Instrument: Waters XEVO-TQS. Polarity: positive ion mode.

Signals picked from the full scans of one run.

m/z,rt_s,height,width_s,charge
540.158,452,1.1e8,14,-
540.222,452,1.0e8,14,-
361.395,454,1.3e8,165,-
144.445,454,1.3e8,167,-
360.434,456,1.3e8,167,-
147.006,456,1.3e8,167,-
146.942,458,1.3e8,167,-
146.814,460,1.3e8,165,-
360.434,464,1.3e8,167,-
147.006,464,1.3e8,167,-
252.028,472,1.3e8,69,-
145.277,472,1.3e8,167,-
360.434,474,1.3e8,167,-
359.538,478,1.3e8,165,-
251.964,478,1.3e8,71,-
254.013,478,1.2e8,39,-
254.077,478,1.1e8,37,-
359.922,480,1.3e8,161,-
146.878,480,1.3e8,167,-
146.814,480,1.3e8,165,-
146.750,480,1.3e8,137,-
251.900,480,1.3e8,71,-
251.835,480,1.3e8,71,-
253.885,480,1.1e8,39,-
359.666,482,1.3e8,161,-
360.050,482,1.3e8,161,-
361.459,482,1.3e8,159,-
147.006,484,1.3e8,167,-
146.942,484,1.3e8,167,-
251.771,484,1.3e8,69,-
252.028,484,1.3e8,69,-
359.794,486,1.3e8,161,-
359.602,486,1.3e8,161,-
147.134,486,1.3e8,165,-
251.643,486,1.3e8,69,-
359.986,488,1.3e8,161,-
359.858,488,1.3e8,161,-
360.114,488,1.3e8,161,-
147.070,488,1.3e8,137,-
146.686,490,1.3e8,137,-
146.622,490,1.3e8,137,-
146.750,490,1.3e8,137,-
359.730,492,1.3e8,161,-
360.178,492,1.3e8,159,-
146.558,495,1.3e8,137,-
359.794,497,1.3e8,161,-
147.198,497,1.3e8,137,-
535.868,499,1.3e8,14,-
535.740,499,1.3e8,12,-
535.676,499,1.3e8,12,-
535.612,499,1.3e8,12,-
535.420,499,1.3e8,6,-
535.356,499,1.3e8,6,-
513.587,499,1.3e8,10,-
513.395,499,1.3e8,12,-
513.331,499,1.3e8,8,-
513.267,499,1.3e8,8,-
535.164,499,1.3e8,6,-
535.292,499,1.3e8,6,-
535.228,499,1.3e8,6,-
535.932,499,1.3e8,14,-
535.804,499,1.3e8,14,-
535.996,499,1.3e8,14,-
362.739,499,1.3e8,133,-
362.483,499,1.1e8,128,-
146.494,501,1.3e8,137,-
491.435,501,1.3e8,18,-
832.417,501,1.3e8,12,-
832.545,501,1.3e8,10,-
832.481,501,1.3e8,10,-
832.353,501,1.3e8,14,-
832.288,501,1.2e8,12,-
469.474,501,1.2e8,6,-
788.435,503,1.3e8,10,-
788.499,503,1.3e8,14,-
744.645,503,1.3e8,16,-
744.581,503,1.3e8,12,-
744.517,503,1.3e8,12,-
744.453,503,1.3e8,12,-
700.598,503,1.3e8,14,-
700.534,503,1.3e8,12,-
147.262,503,1.3e8,137,-
744.389,503,1.3e8,10,-
744.325,503,1.3e8,16,-
744.261,503,1.3e8,14,-
744.197,503,1.3e8,14,-
700.278,503,1.3e8,14,-
700.342,503,1.3e8,12,-
700.406,503,1.3e8,12,-
700.470,503,1.3e8,12,-
788.307,503,1.3e8,8,-
788.371,503,1.3e8,10,-
700.214,503,1.3e8,12,-
788.627,503,1.3e8,12,-
788.563,503,1.3e8,10,-
788.755,503,1.3e8,6,-
700.662,503,1.3e8,14,-
788.691,503,1.3e8,6,-
363.123,503,1.3e8,135,-
361.843,503,1.3e8,131,-
788.243,503,1.3e8,8,-
361.779,503,1.3e8,131,-
700.150,503,1.2e8,16,-
832.609,503,1.2e8,14,-
362.611,503,1.2e8,131,-
362.227,503,1.2e8,128,-
362.547,503,1.1e8,128,-
788.179,503,1.1e8,10,-
360.242,505,1.3e8,139,-
144.445,505,1.3e8,167,-
362.995,505,1.3e8,135,-
145.341,505,1.3e8,137,-
656.551,505,1.3e8,88,-
362.099,505,1.3e8,128,-
362.803,505,1.3e8,135,-
362.867,505,1.3e8,133,-
656.615,505,1.3e8,90,-
536.060,505,1.3e8,14,-
656.487,505,1.3e8,88,-
612.440,505,1.3e8,8,-
656.679,505,1.3e8,90,-
363.187,505,1.2e8,133,-
536.124,505,1.2e8,14,-
362.163,505,1.2e8,128,-
656.423,505,1.2e8,55,-
656.743,505,1.2e8,90,-
656.359,505,1.2e8,24,-
612.376,505,1.2e8,8,-
612.248,505,1.2e8,14,-
656.295,505,1.1e8,55,-
612.312,505,1.1e8,10,-
536.188,505,1.1e8,12,-
656.808,505,1.1e8,90,-
363.251,505,1.1e8,133,-
612.184,505,1.1e8,10,-
656.167,505,1.0e8,88,-
656.231,505,1.0e8,63,-
360.370,507,1.3e8,161,-
362.931,507,1.3e8,133,-
360.306,507,1.3e8,131,-
363.059,507,1.3e8,133,-
362.035,507,1.3e8,131,-
361.651,507,1.3e8,131,-
361.715,507,1.3e8,128,-
362.675,507,1.2e8,128,-
459.230,511,1.3e8,12,-
459.165,511,1.3e8,12,-
459.101,511,1.3e8,12,-
459.037,511,1.3e8,12,-
458.973,511,1.3e8,12,-
458.909,511,1.3e8,12,-
459.294,511,1.3e8,12,-
459.358,511,1.3e8,12,-
459.550,511,1.3e8,12,-
459.486,511,1.3e8,12,-
459.422,511,1.3e8,12,-
663.402,513,1.3e8,8,-
663.338,513,1.3e8,8,-
663.274,513,1.3e8,8,-
663.466,513,1.2e8,8,-
663.210,513,1.2e8,8,-
663.146,513,1.2e8,8,-
360.178,517,1.3e8,159,-
361.523,519,1.3e8,157,-
615.193,523,1.3e8,10,-
615.385,523,1.3e8,10,-
615.449,523,1.3e8,10,-
615.513,523,1.3e8,8,-
615.641,523,1.3e8,8,-
615.705,523,1.3e8,8,-
615.769,523,1.3e8,10,-
593.361,525,1.3e8,10,-
593.425,525,1.3e8,10,-
593.553,525,1.3e8,14,-
593.617,525,1.3e8,10,-
593.681,525,1.3e8,10,-
593.745,525,1.3e8,8,-
615.577,525,1.3e8,8,-
549.569,525,1.3e8,14,-
572.105,525,1.3e8,10,-
571.977,525,1.3e8,8,-
571.913,525,1.3e8,12,-
571.849,525,1.3e8,12,-
571.785,525,1.3e8,12,-
571.721,525,1.3e8,10,-
571.657,525,1.3e8,14,-
571.593,525,1.3e8,12,-
571.529,525,1.3e8,12,-
571.465,525,1.3e8,12,-
526.969,525,1.3e8,8,-
527.033,525,1.3e8,8,-
527.097,525,1.3e8,8,-
527.161,525,1.3e8,8,-
527.225,525,1.3e8,8,-
527.289,525,1.3e8,8,-
527.353,525,1.3e8,8,-
527.417,525,1.3e8,8,-
527.481,525,1.3e8,10,-
527.545,525,1.3e8,10,-
527.609,525,1.3e8,10,-
527.673,525,1.3e8,10,-
527.801,525,1.3e8,8,-
527.865,525,1.3e8,8,-
527.929,525,1.3e8,8,-
527.993,525,1.3e8,10,-
528.057,525,1.3e8,8,-
528.121,525,1.3e8,6,-
527.737,525,1.3e8,8,-
359.986,529,1.3e8,161,-
360.050,529,1.3e8,161,-
684.401,529,1.3e8,6,-
684.465,529,1.3e8,6,-
684.529,529,1.3e8,6,-
684.593,529,1.3e8,6,-
684.657,529,1.3e8,6,-
684.337,529,1.3e8,6,-
596.178,529,1.3e8,10,-
596.306,529,1.3e8,10,-
640.098,529,1.3e8,6,-
640.354,529,1.3e8,6,-
640.482,529,1.3e8,6,-
596.114,529,1.3e8,10,-
596.242,529,1.3e8,10,-
684.273,529,1.3e8,6,-
684.209,529,1.3e8,6,-
684.145,529,1.3e8,6,-
552.258,529,1.3e8,8,-
552.194,529,1.3e8,10,-
596.050,529,1.3e8,10,-
684.785,529,1.3e8,6,-
552.066,529,1.2e8,10,-
360.114,537,1.3e8,161,-
147.262,537,1.3e8,137,-
68.874,539,1.3e8,67,-
68.810,541,1.3e8,67,-
69.194,541,1.3e8,67,-
358.385,541,1.3e8,161,-
69.002,545,1.3e8,69,-
68.682,545,1.3e8,57,-
68.618,545,1.3e8,51,-
69.322,545,1.2e8,47,-
68.938,548,1.3e8,69,-
360.178,550,1.3e8,159,-
360.114,550,1.3e8,161,-
361.523,550,1.3e8,157,-
68.746,550,1.3e8,65,-
69.066,550,1.3e8,67,-
69.130,550,1.3e8,67,-
361.907,550,1.3e8,131,-
361.587,550,1.3e8,133,-
361.971,550,1.3e8,131,-
68.554,550,1.3e8,49,-
69.258,550,1.3e8,51,-
145.725,554,1.3e8,16,-
145.405,554,1.3e8,94,-
146.430,554,1.3e8,100,-
147.390,554,1.3e8,69,-
147.326,554,1.3e8,100,-
145.789,554,1.3e8,16,-
145.853,554,1.3e8,16,-
145.661,554,1.3e8,16,-
145.982,554,1.3e8,16,-
145.918,554,1.3e8,16,-
145.469,554,1.3e8,20,-
144.381,554,1.3e8,69,-
146.046,554,1.3e8,16,-
146.110,554,1.3e8,16,-
145.597,554,1.3e8,16,-
147.454,554,1.3e8,16,-
146.174,554,1.3e8,16,-
145.533,554,1.2e8,16,-
146.238,554,1.1e8,14,-
146.366,554,1.1e8,18,-
171.854,556,1.3e8,8,-
171.790,556,1.3e8,10,-
171.725,556,1.3e8,8,-
172.046,556,1.3e8,10,-
172.174,556,1.3e8,10,-
171.918,556,1.3e8,10,-
171.661,556,1.3e8,10,-
172.110,556,1.3e8,8,-
171.982,556,1.3e8,8,-
171.597,556,1.3e8,8,-
172.238,556,1.2e8,8,-
171.533,556,1.2e8,8,-
126.257,560,1.1e8,8,-
126.065,562,1.3e8,8,-
126.129,562,1.3e8,8,-
126.001,562,1.3e8,8,-
125.809,562,1.3e8,8,-
125.937,562,1.2e8,8,-
125.873,562,1.2e8,8,-
125.745,562,1.2e8,8,-
126.193,562,1.2e8,8,-
125.616,562,1.1e8,8,-
125.681,562,1.1e8,8,-
166.987,562,1.1e8,8,-
167.051,562,1.1e8,8,-
166.859,562,1.1e8,8,-
166.794,562,1.1e8,8,-
